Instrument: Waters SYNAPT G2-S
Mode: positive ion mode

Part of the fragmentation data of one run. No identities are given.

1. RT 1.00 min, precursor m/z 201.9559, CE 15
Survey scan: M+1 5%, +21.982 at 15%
# Product m/z	Rel. Int. [%]
174.8787	85.2
171.1026	59.3
144.8673	62.9
139.0779	59.3
135.0037	77.8
122.0526	62.9
118.9829	87.1
112.9578	79.6
85.0297	100.0
83.0486	62.9

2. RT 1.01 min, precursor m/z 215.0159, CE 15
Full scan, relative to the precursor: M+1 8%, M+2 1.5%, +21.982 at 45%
# Product m/z	Rel. Int. [%]
174.9718	62.0
173.8640	45.6
136.9327	100.0
124.0965	56.0
118.9184	100.0
116.9922	51.9
111.8895	46.0
110.9566	61.7
102.9412	58.0
63.0039	65.8

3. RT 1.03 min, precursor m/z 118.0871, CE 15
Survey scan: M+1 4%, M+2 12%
# Product m/z	Rel. Int. [%]
118.0845	100.0
70.1415	60.4
57.0867	34.9
52.7182	46.5

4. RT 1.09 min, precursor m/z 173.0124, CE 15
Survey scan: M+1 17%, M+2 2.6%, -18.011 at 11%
# Product m/z	Rel. Int. [%]
158.0933	70.8
146.0558	33.3
131.9313	100.0
125.9660	37.5
122.9779	29.2
110.9759	39.6
107.0119	45.8
96.9365	45.8
89.9439	31.2
71.9297	39.6

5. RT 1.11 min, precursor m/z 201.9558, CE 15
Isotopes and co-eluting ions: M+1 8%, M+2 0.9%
# Product m/z	Rel. Int. [%]
201.9536	48.5
161.1571	89.4
144.1011	100.0
123.9348	84.9
112.0811	65.1
86.9249	47.0
84.0815	59.1
82.9113	59.1
80.9463	51.5
71.8909	56.1

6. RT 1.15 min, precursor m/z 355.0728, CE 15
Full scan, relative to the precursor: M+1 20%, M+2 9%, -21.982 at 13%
# Product m/z	Rel. Int. [%]
340.8059	94.6
279.7698	70.3
233.8339	81.1
218.8501	100.0
211.9114	78.4
206.8224	94.6
198.0394	83.6
189.9487	83.8
135.9588	78.1
130.0487	64.8

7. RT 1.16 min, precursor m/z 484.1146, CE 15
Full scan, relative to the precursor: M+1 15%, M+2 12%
# Product m/z	Rel. Int. [%]
306.7390	57.3
294.8254	100.0
291.1534	96.0
256.8824	68.0
235.0233	70.7
231.0429	85.4
185.0368	66.7
177.0336	86.7
131.0450	100.0
130.0511	54.7

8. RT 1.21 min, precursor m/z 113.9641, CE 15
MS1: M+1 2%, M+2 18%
# Product m/z	Rel. Int. [%]
114.0355	100.0

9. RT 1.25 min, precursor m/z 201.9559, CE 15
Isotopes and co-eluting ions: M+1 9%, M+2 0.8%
# Product m/z	Rel. Int. [%]
188.1289	100.0
178.1582	66.7
167.1916	56.2
163.8803	81.2
158.0812	68.8
149.9022	54.2
134.1075	89.6
127.9695	93.8
117.0728	56.2
97.9298	47.9

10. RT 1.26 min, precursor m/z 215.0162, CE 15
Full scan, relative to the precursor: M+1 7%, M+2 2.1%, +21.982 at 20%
# Product m/z	Rel. Int. [%]
181.9574	67.3
181.0503	90.4
156.8871	42.3
153.8995	57.5
145.0743	53.8
138.8876	45.3
129.0134	75.0
128.8941	48.1
118.9812	100.0
114.9494	43.7

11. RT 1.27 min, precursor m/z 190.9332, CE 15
# Product m/z	Rel. Int. [%]
182.9139	39.3
153.0006	40.8
132.9665	58.9
132.9033	30.3
107.0487	100.0
89.9389	25.0

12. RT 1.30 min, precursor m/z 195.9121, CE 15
# Product m/z	Rel. Int. [%]
190.8561	28.7
136.9339	43.1
127.8991	28.7
126.9504	33.1
120.9527	24.4
119.9299	34.5
112.0799	91.9
110.9769	32.5
110.9734	100.0
95.0005	33.1

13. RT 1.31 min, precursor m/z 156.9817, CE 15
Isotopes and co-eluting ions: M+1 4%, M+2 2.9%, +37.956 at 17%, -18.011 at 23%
# Product m/z	Rel. Int. [%]
115.9660	100.0

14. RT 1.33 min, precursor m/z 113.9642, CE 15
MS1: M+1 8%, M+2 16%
# Product m/z	Rel. Int. [%]
110.9009	100.0
108.0726	55.6
93.0338	64.8
85.0030	33.3
83.9046	27.8
70.9492	53.3
64.0823	38.9

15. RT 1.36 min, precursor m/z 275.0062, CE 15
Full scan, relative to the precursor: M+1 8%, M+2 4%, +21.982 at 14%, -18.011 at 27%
# Product m/z	Rel. Int. [%]
262.8626	46.1
180.0770	34.8
170.0264	100.0
156.9806	59.6
156.8882	34.8
141.9153	32.6
133.9125	37.9
113.9767	46.0
110.9758	46.1
74.9377	41.6

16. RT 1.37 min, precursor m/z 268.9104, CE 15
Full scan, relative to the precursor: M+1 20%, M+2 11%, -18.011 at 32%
# Product m/z	Rel. Int. [%]
233.0723	56.0
231.0416	60.0
181.8654	88.0
163.9239	64.0
155.8593	100.0
152.1988	58.0
133.9050	82.0
132.9025	74.0
128.8954	56.0
116.9330	68.0

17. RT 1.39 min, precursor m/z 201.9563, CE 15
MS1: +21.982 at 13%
# Product m/z	Rel. Int. [%]
165.1688	41.4
159.0568	34.5
148.1653	60.4
144.0786	51.7
127.0324	48.3
120.9538	46.6
112.9181	100.0
112.0737	58.6
108.9186	34.5
100.9332	53.5

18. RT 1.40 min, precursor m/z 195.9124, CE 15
# Product m/z	Rel. Int. [%]
174.1841	50.0
168.9255	43.3
157.9849	36.7
156.9620	40.0
134.9413	65.0
123.8380	100.0
120.9552	45.7
120.9494	67.2
118.9223	70.0
112.9988	73.3

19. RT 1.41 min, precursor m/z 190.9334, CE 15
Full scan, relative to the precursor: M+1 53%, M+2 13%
# Product m/z	Rel. Int. [%]
185.8897	14.6
158.9687	15.5
158.9556	19.4
152.9051	14.6
143.9865	21.4
135.0455	31.1
132.9047	100.0
129.8941	24.3
90.9729	14.6
61.9235	21.4

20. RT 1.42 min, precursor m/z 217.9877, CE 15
# Product m/z	Rel. Int. [%]
161.9038	55.8
136.9342	96.5
122.9138	30.2
118.9218	100.0
116.9521	38.4
116.9130	38.4
115.0550	24.4
110.9769	27.9
94.9586	30.2
72.9623	32.6

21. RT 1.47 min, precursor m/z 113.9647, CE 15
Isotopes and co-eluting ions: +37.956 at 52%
# Product m/z	Rel. Int. [%]
113.9646	48.7
99.0788	100.0
78.0322	58.2
75.9288	89.7

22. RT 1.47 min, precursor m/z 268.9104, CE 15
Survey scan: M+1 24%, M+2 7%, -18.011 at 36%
# Product m/z	Rel. Int. [%]
210.8773	34.2
210.0305	18.1
177.9088	18.5
168.9146	20.5
167.9180	29.3
152.9036	20.5
149.9081	45.9
136.0631	100.0
132.9042	21.5
119.0368	21.5

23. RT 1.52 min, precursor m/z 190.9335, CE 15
# Product m/z	Rel. Int. [%]
159.9723	27.6
150.9156	26.4
149.0394	29.9
135.0410	35.9
134.9517	26.4
132.9049	100.0
114.1192	28.7
101.9392	31.9
80.8748	29.9
63.0787	42.5

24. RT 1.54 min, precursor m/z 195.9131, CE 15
# Product m/z	Rel. Int. [%]
179.9153	33.3
164.8676	52.9
140.8877	37.3
138.9622	47.1
136.9329	100.0
133.9122	33.3
130.0511	48.4
118.9199	72.0
114.9788	62.7
112.9803	56.9

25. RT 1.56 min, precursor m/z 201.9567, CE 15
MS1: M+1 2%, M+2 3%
# Product m/z	Rel. Int. [%]
166.9179	100.0
158.0627	76.7
149.9073	65.0
148.9354	36.7
144.1005	93.3
132.9047	71.7
130.0637	55.0
123.9581	46.5
92.0526	35.0
87.9633	55.0

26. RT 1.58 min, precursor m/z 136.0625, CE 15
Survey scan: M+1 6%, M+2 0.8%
# Product m/z	Rel. Int. [%]
136.0608	45.0
119.0343	30.0
116.0418	36.7
108.9996	100.0
96.9627	100.0
82.9811	33.0
66.9048	33.3
65.9202	39.8
55.9964	28.3
51.9138	41.7

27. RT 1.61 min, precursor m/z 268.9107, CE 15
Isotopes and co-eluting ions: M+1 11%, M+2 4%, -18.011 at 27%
# Product m/z	Rel. Int. [%]
136.0625	100.0
119.0364	12.8

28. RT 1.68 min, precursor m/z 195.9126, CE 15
# Product m/z	Rel. Int. [%]
158.9624	100.0
135.9776	71.7
127.9024	60.9
123.0161	32.6
107.0504	58.7
74.0965	50.0

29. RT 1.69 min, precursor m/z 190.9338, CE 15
# Product m/z	Rel. Int. [%]
151.9573	21.8
150.9179	20.6
150.9133	26.6
143.8399	20.9
135.0426	68.8
133.0541	52.2
132.9046	100.0
115.0173	31.3
107.0505	37.8
107.0460	23.2

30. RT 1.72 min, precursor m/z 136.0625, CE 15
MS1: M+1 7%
# Product m/z	Rel. Int. [%]
136.0634	100.0
119.0359	78.2
112.0053	12.7
102.1376	16.4
96.9645	15.1
92.0248	16.4
91.9009	13.3
71.9371	15.1
64.0291	29.1
55.9352	19.4

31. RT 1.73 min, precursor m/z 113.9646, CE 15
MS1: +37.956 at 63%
# Product m/z	Rel. Int. [%]
100.1529	100.0

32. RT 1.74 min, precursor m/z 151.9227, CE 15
# Product m/z	Rel. Int. [%]
136.0409	100.0
135.0326	63.9
113.9651	83.1
110.0611	52.8
72.9370	97.2

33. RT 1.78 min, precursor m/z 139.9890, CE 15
# Product m/z	Rel. Int. [%]
102.0131	100.0

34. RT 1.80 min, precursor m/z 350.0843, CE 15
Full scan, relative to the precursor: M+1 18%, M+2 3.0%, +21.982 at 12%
# Product m/z	Rel. Int. [%]
200.1767	100.0
183.9335	66.1
174.0565	76.7
174.0522	87.7
169.7932	84.8
149.0659	67.8
148.0992	76.3
136.0606	76.3
90.9157	72.9
80.0255	77.9

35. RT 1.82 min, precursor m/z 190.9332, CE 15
# Product m/z	Rel. Int. [%]
168.9230	31.4
153.0169	67.1
148.9066	34.3
145.8759	58.6
135.0430	71.9
134.0567	34.3
132.9029	100.0
123.9677	24.3
118.0632	30.0
72.9391	31.4

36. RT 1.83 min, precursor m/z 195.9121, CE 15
# Product m/z	Rel. Int. [%]
177.9012	49.1
140.9587	100.0
136.9800	38.2
136.0454	38.2
135.0430	35.8
132.9617	47.3
132.9066	32.7
120.9533	34.5
109.9826	36.4
103.0566	94.5

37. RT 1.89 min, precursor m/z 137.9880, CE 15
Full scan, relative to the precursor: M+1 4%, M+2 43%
# Product m/z	Rel. Int. [%]
114.0456	30.2
113.0395	30.2
98.9624	100.0
96.9604	50.9

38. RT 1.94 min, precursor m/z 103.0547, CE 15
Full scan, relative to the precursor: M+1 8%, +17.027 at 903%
# Product m/z	Rel. Int. [%]
103.0561	100.0
52.6394	64.2

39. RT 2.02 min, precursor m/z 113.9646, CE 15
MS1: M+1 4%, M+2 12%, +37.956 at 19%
# Product m/z	Rel. Int. [%]
91.0549	100.0

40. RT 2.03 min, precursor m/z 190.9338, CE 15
# Product m/z	Rel. Int. [%]
165.0594	41.3
149.0820	41.8
147.1033	45.5
139.0085	78.2
138.9407	34.5
120.0737	100.0
117.0605	49.1
107.0505	30.7
100.9047	25.5
72.9382	52.7

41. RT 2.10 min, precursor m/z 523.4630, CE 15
# Product m/z	Rel. Int. [%]
503.9438	100.0
481.0181	77.6
394.3692	70.7
393.2590	75.9
312.3614	84.5
239.1129	84.5
235.1358	89.6
120.0833	74.1
119.0508	91.4
56.0497	68.4

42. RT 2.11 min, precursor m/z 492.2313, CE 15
# Product m/z	Rel. Int. [%]
414.9743	56.5
408.1595	62.3
341.1589	71.0
318.9391	58.0
258.0211	81.2
243.0578	52.2
200.0714	55.1
196.8502	73.9
181.1157	100.0
173.9718	56.5

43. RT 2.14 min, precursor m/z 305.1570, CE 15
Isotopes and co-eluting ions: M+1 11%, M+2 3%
# Product m/z	Rel. Int. [%]
305.1574	100.0
259.9831	1.4
228.8865	1.4
209.8753	7.6
207.8753	2.8
203.1030	1.4
150.9131	2.0
149.9074	2.5
140.9865	1.8
118.0675	1.7

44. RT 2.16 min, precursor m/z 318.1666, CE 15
# Product m/z	Rel. Int. [%]
278.8393	38.3
234.0773	71.3
227.0651	53.9
193.1155	51.3
189.0428	100.0
187.0272	50.4
110.0686	71.3
100.9916	46.9
92.0581	43.5
91.0564	60.8

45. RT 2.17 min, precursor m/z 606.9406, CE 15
# Product m/z	Rel. Int. [%]
604.3171	100.0
517.7156	84.2
454.3943	100.0
421.1392	79.0
371.1980	70.2
368.2169	71.9
195.0886	70.2
167.0886	86.0
113.0360	84.2
70.0655	98.2

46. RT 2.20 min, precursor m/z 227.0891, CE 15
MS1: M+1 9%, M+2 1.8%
# Product m/z	Rel. Int. [%]
217.8589	48.6
185.9278	41.1
168.9205	40.2
150.9141	100.0
149.9088	62.6
140.9579	31.8
136.0647	36.4
135.9418	43.0
132.9072	32.7
106.9414	34.6

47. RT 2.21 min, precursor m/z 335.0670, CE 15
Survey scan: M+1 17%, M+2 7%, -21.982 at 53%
# Product m/z	Rel. Int. [%]
335.0656	100.0
303.8623	82.6
275.7919	66.7
240.2947	52.2
201.9579	47.8
201.1782	59.4
189.8763	56.5
162.0545	69.6
161.9239	72.5
136.9346	52.2

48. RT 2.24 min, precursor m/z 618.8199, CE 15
# Product m/z	Rel. Int. [%]
590.2886	68.8
587.9624	80.5
546.2223	100.0
537.2809	53.2
432.0690	85.7
409.0649	58.4
225.0995	54.5
181.0919	57.1
153.0677	84.4
107.0504	53.2

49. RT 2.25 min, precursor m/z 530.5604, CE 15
# Product m/z	Rel. Int. [%]
491.4180	55.6
453.1864	52.5
426.2761	70.7
388.1940	58.6
381.7636	100.0
370.1768	52.5
231.2700	68.7
110.0720	59.6
87.1003	72.7
72.0808	52.5

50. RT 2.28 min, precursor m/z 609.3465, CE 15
# Product m/z	Rel. Int. [%]
545.2686	100.0
538.6445	46.8
442.7581	45.2
438.7526	47.6
416.6573	46.8
338.2159	57.1
306.7889	46.8
274.0364	43.7
183.1113	51.6
86.0980	59.5

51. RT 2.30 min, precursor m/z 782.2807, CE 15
# Product m/z	Rel. Int. [%]
782.2845	100.0
735.2050	65.8
689.3606	50.5
669.2642	54.7
580.1902	42.2
525.2849	40.8
518.7701	38.8
507.9625	54.0
427.1834	41.6
205.0867	40.2

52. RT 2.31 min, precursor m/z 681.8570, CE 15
# Product m/z	Rel. Int. [%]
673.3510	72.4
660.9688	73.4
657.9462	92.5
639.2540	80.9
553.7557	69.1
309.0933	69.1
278.2780	100.0
187.1474	81.9
147.0781	95.8
130.0510	95.4

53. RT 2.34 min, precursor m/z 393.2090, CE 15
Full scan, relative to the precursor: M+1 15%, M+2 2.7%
# Product m/z	Rel. Int. [%]
393.2092	100.0

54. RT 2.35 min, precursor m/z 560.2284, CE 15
# Product m/z	Rel. Int. [%]
501.1953	71.2
498.2043	91.3
418.1602	76.3
390.8616	100.0
373.7219	61.2
366.1356	61.2
331.9892	71.2
231.0409	55.0
215.0800	78.8
129.1025	63.8

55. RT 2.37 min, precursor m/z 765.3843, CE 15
# Product m/z	Rel. Int. [%]
765.3769	53.0
761.3522	52.1
726.0458	66.7
700.3455	51.3
660.0957	64.1
654.2201	55.6
650.0844	52.1
575.2746	46.1
563.5993	100.0
286.0755	61.5

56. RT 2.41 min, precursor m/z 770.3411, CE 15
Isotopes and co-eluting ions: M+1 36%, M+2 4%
# Product m/z	Rel. Int. [%]
770.3398	100.0
765.3781	21.4
765.3652	21.7
529.3096	25.5
505.2314	33.1
459.6951	26.5
418.1865	22.1
259.0745	20.6
226.1180	22.1
129.1029	49.0

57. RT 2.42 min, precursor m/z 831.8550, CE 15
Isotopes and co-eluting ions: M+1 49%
# Product m/z	Rel. Int. [%]
831.8575	100.0
823.3566	5.4
794.2739	5.5
793.7630	17.7
790.7648	16.1
723.8215	6.1
703.8405	6.7
320.2242	16.4
300.1210	9.6
217.0799	7.3

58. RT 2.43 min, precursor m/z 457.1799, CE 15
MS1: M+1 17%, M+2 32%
# Product m/z	Rel. Int. [%]
457.1803	100.0
423.2050	0.6
422.2125	1.2
422.2033	2.2
421.2020	9.9
413.9715	0.6
406.1619	0.5
371.1588	0.8
287.1440	0.7
89.0590	0.8

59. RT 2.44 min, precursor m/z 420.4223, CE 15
# Product m/z	Rel. Int. [%]
405.2060	46.4
349.0226	64.3
262.8026	46.4
251.2434	57.1
205.0825	46.4
203.8418	42.8
171.0770	100.0
129.0683	62.5
112.9244	76.8
96.9570	46.4

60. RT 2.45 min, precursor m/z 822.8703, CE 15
# Product m/z	Rel. Int. [%]
817.8595	75.4
815.3177	46.1
791.3992	81.5
782.7874	70.8
769.6416	45.4
754.3393	48.5
753.8930	45.4
574.7600	100.0
502.5079	50.0
356.2168	43.8

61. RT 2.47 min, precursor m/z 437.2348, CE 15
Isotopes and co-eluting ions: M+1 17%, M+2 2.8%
# Product m/z	Rel. Int. [%]
437.2348	100.0

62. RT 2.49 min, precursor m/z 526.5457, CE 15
# Product m/z	Rel. Int. [%]
526.5493	80.7
520.5359	96.6
515.1968	58.0
493.5191	100.0
455.8450	53.4
448.5210	56.8
318.0237	55.7
265.1284	54.5
244.1005	98.9
120.0810	80.9

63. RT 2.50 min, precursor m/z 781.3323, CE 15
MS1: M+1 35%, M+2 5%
# Product m/z	Rel. Int. [%]
781.3341	100.0
773.3232	17.7
772.3270	14.3
757.9847	31.7
747.0643	47.2
730.1400	26.5
664.3170	30.8
632.1216	26.5
588.9299	15.8
586.2996	25.0

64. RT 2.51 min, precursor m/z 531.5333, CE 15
# Product m/z	Rel. Int. [%]
502.7749	87.5
497.5662	100.0
486.1659	85.7
427.1884	87.5
406.8302	87.5
311.1008	78.6
236.0157	87.5
160.0851	67.9
85.0409	66.1
60.0504	78.4

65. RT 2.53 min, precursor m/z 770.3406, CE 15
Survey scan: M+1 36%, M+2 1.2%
# Product m/z	Rel. Int. [%]
730.3795	68.5
720.3854	100.0
711.8146	44.1
668.9722	99.2
468.6985	55.9
440.1335	60.6
345.1443	43.3
297.0321	48.8
197.0562	45.7
130.8820	43.3

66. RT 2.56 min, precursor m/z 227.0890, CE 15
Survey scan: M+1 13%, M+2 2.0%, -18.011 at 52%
# Product m/z	Rel. Int. [%]
185.9250	19.6
182.0709	34.1
167.9979	21.0
150.9043	26.1
149.9073	100.0
132.9037	60.2
106.0643	18.1
104.1086	18.8
67.0557	22.5
56.9786	45.0

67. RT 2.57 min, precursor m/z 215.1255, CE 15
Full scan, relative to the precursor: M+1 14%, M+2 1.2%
# Product m/z	Rel. Int. [%]
191.8237	92.1
191.0285	91.4
168.8710	76.9
161.0262	76.9
148.0359	73.1
136.9389	87.2
126.9691	88.5
126.0318	76.9
118.9244	100.0
85.9456	80.8

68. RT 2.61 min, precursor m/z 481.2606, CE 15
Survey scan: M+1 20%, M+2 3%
# Product m/z	Rel. Int. [%]
481.2604	100.0

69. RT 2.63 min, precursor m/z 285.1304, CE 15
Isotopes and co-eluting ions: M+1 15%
# Product m/z	Rel. Int. [%]
251.8282	34.0
227.8894	100.0
227.8786	32.0
215.8908	34.0
212.8705	67.0
209.8739	94.2
209.8678	41.9
192.8725	55.3
172.8597	33.0
115.9625	61.2

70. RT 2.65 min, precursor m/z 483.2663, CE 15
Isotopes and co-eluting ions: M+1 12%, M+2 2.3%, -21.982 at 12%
# Product m/z	Rel. Int. [%]
483.2656	100.0
391.7823	58.1
372.8063	51.4
370.2114	50.0
364.3715	41.9
352.0793	43.2
324.7613	41.9
248.0074	37.8
236.0556	47.3
110.0747	82.4

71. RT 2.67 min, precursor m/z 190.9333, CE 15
# Product m/z	Rel. Int. [%]
166.0814	70.2
153.9564	68.1
153.9143	29.8
153.1655	61.7
135.0402	33.9
125.1042	33.9
107.0526	100.0
98.9623	38.3

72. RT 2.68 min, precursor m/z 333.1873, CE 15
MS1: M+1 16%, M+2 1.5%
# Product m/z	Rel. Int. [%]
333.1882	100.0
277.9996	7.5
261.0245	6.5
251.8438	7.0
233.8237	6.7
232.8317	11.7
219.8455	6.5
209.0671	6.7
195.8554	6.3
172.9948	7.1

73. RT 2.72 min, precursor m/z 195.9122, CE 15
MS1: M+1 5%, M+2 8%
# Product m/z	Rel. Int. [%]
179.9715	42.6
165.0677	53.6
163.8065	100.0
138.9651	53.8
138.9593	39.8
138.9484	66.7
124.9039	53.8
117.9303	44.4
108.0533	68.6
72.9364	46.3

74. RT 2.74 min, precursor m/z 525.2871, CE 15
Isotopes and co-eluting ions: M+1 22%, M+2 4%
# Product m/z	Rel. Int. [%]
525.2868	100.0

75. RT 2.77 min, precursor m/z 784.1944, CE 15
# Product m/z	Rel. Int. [%]
781.2032	73.3
773.9902	74.7
742.3375	100.0
730.6276	54.7
699.8759	97.4
646.6769	74.7
628.7651	84.0
616.3072	69.3
469.7242	54.7
341.1131	54.7

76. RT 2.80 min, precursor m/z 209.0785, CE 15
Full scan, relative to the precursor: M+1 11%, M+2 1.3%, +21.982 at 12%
# Product m/z	Rel. Int. [%]
178.7970	54.0
167.9178	57.7
151.9725	51.5
150.9165	61.9
149.9069	95.7
132.9078	55.5
132.9030	100.0
105.1136	50.3
78.9777	98.1
53.0769	85.8

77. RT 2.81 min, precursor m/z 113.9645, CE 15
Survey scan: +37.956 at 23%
# Product m/z	Rel. Int. [%]
74.9387	100.0

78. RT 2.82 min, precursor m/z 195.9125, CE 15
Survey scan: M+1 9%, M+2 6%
# Product m/z	Rel. Int. [%]
124.0488	50.1
122.9642	83.5
118.9221	47.0
117.9348	85.9
113.9645	93.1
112.9822	64.5
109.0666	52.5
108.0522	39.3
98.0599	100.0
72.9374	74.0

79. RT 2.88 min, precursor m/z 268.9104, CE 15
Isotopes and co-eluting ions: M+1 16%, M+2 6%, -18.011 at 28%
# Product m/z	Rel. Int. [%]
266.8392	61.9
252.1344	65.2
241.0552	71.9
226.9484	68.6
225.1932	63.6
205.9676	78.6
197.0517	50.2
180.8786	61.9
149.9072	100.0
126.9111	65.2

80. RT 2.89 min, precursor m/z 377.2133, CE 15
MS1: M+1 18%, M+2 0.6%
# Product m/z	Rel. Int. [%]
377.2123	100.0
364.6732	5.0
308.7353	4.6
284.1597	5.1
278.7692	7.8
276.7911	5.1
247.8573	4.3
200.9856	11.2
190.8255	6.7
183.0115	6.1

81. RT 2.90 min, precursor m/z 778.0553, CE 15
# Product m/z	Rel. Int. [%]
735.3848	93.8
701.7894	100.0
700.6801	80.0
678.0060	73.8
580.2913	66.2
554.8507	73.8
533.6846	96.9
505.7521	83.1
250.0764	89.2
72.0812	80.0

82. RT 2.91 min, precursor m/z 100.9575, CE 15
# Product m/z	Rel. Int. [%]
73.3400	100.0
50.9938	93.9

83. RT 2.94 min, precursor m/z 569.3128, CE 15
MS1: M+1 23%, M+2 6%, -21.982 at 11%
# Product m/z	Rel. Int. [%]
569.3132	100.0

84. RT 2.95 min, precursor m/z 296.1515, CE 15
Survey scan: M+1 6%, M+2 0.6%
# Product m/z	Rel. Int. [%]
255.0589	79.3
254.0349	60.6
237.1030	56.0
225.1306	53.6
210.9421	51.3
209.1019	77.0
194.9047	60.6
189.8696	100.0
183.0868	51.3
137.8301	53.6

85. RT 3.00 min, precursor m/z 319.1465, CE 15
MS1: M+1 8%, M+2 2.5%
# Product m/z	Rel. Int. [%]
259.8904	68.1
237.1914	64.8
226.1163	56.1
221.2643	56.1
202.1759	52.7
141.0986	56.1
140.9121	52.7
136.9345	59.3
136.0529	93.4
134.0592	100.0

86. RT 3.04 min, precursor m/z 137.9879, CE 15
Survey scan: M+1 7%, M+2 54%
# Product m/z	Rel. Int. [%]
98.9644	100.0

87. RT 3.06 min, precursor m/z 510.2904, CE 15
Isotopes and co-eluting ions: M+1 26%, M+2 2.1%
# Product m/z	Rel. Int. [%]
426.0794	80.0
423.9708	50.0
360.7823	50.0
287.8091	58.0
256.0092	64.0
185.0289	44.0
167.0841	52.0
137.0606	56.0
120.0800	100.0
96.0829	78.0

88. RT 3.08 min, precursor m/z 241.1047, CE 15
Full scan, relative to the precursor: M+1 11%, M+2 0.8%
# Product m/z	Rel. Int. [%]
180.1209	44.2
179.1620	69.8
177.8666	100.0
165.9804	49.2
149.9063	63.5
140.8742	44.4
135.0099	44.1
112.9686	50.8
103.0282	58.7
97.9669	47.6

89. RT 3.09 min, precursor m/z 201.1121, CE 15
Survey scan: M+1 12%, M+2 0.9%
# Product m/z	Rel. Int. [%]
158.9757	54.5
146.8937	40.4
128.9045	63.6
127.8841	45.5
118.9412	63.6
116.9734	63.6
97.0665	56.8
93.9776	100.0
93.9359	47.3
69.0693	43.2

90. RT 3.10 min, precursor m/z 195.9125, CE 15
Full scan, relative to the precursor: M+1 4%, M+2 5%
# Product m/z	Rel. Int. [%]
170.0641	100.0
154.9832	32.6
147.1853	14.7
116.9596	15.8
115.9630	24.2
113.9635	30.5
108.9948	26.2
84.9586	14.7

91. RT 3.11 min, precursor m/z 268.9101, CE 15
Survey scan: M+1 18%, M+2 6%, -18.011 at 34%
# Product m/z	Rel. Int. [%]
216.8328	65.3
204.8844	65.3
192.9160	63.3
173.9130	81.6
150.9116	49.0
139.8620	55.1
138.0641	63.3
135.0678	65.3
132.9032	100.0
109.9807	83.7

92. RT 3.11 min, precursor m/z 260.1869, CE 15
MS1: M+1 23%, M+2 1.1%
# Product m/z	Rel. Int. [%]
243.1181	15.3
227.2041	13.9
197.8785	27.8
169.9327	14.4
151.9224	100.0
140.9021	21.5
136.9234	13.4
134.0972	13.4
133.9120	30.0
72.9371	15.8

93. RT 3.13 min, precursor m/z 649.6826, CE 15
# Product m/z	Rel. Int. [%]
604.3387	75.7
581.6572	63.1
446.3943	70.8
401.0070	58.3
360.9447	60.2
317.0668	66.0
182.1978	68.9
147.0791	83.5
130.0480	100.0
84.0452	90.3

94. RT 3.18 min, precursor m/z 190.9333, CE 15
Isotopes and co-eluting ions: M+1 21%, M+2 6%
# Product m/z	Rel. Int. [%]
170.9213	19.0
153.9137	40.5
151.9152	19.0
135.0429	17.9
126.0589	41.7
124.9818	100.0

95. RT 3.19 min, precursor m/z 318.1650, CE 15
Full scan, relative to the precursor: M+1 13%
# Product m/z	Rel. Int. [%]
315.7968	60.8
234.8351	64.7
229.0319	78.4
220.1246	78.4
213.8501	51.0
202.0338	100.0
200.8883	54.9
168.8660	62.7
140.9916	60.8
100.9705	82.4

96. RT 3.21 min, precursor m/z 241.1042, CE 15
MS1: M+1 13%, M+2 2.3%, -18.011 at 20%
# Product m/z	Rel. Int. [%]
224.7547	65.6
222.8297	85.9
197.8170	75.0
167.0764	62.5
165.9337	62.5
151.9235	79.7
150.9165	71.9
141.0334	100.0
132.9986	84.4
112.0622	76.6

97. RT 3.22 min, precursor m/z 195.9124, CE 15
# Product m/z	Rel. Int. [%]
167.0730	89.2
161.0296	83.3
138.9665	50.0
136.9315	70.0
134.0111	100.0
127.9040	50.0
113.9635	70.0
108.0530	50.0
72.9375	50.0
50.9514	50.0

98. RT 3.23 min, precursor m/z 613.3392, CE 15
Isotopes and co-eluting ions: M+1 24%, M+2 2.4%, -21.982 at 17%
# Product m/z	Rel. Int. [%]
613.3337	100.0
606.0754	14.4
593.9573	20.4
532.2461	20.4
408.2166	11.1
402.7857	14.1
396.1718	11.9
390.1309	13.7
302.7990	11.1
212.9926	18.9

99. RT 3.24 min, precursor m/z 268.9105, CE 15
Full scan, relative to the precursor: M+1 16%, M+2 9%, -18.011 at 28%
# Product m/z	Rel. Int. [%]
256.9810	70.1
242.1156	53.7
210.8829	70.1
208.9431	58.2
192.9095	49.2
190.9412	46.2
161.0943	67.1
157.8928	61.1
132.9028	100.0
125.9614	52.1

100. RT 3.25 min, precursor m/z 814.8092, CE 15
# Product m/z	Rel. Int. [%]
732.8721	58.0
690.1343	88.0
683.6693	68.0
624.6057	58.0
599.2180	84.0
557.2823	100.0
344.8488	70.0
287.0998	66.0
255.1461	54.0
88.8828	94.0
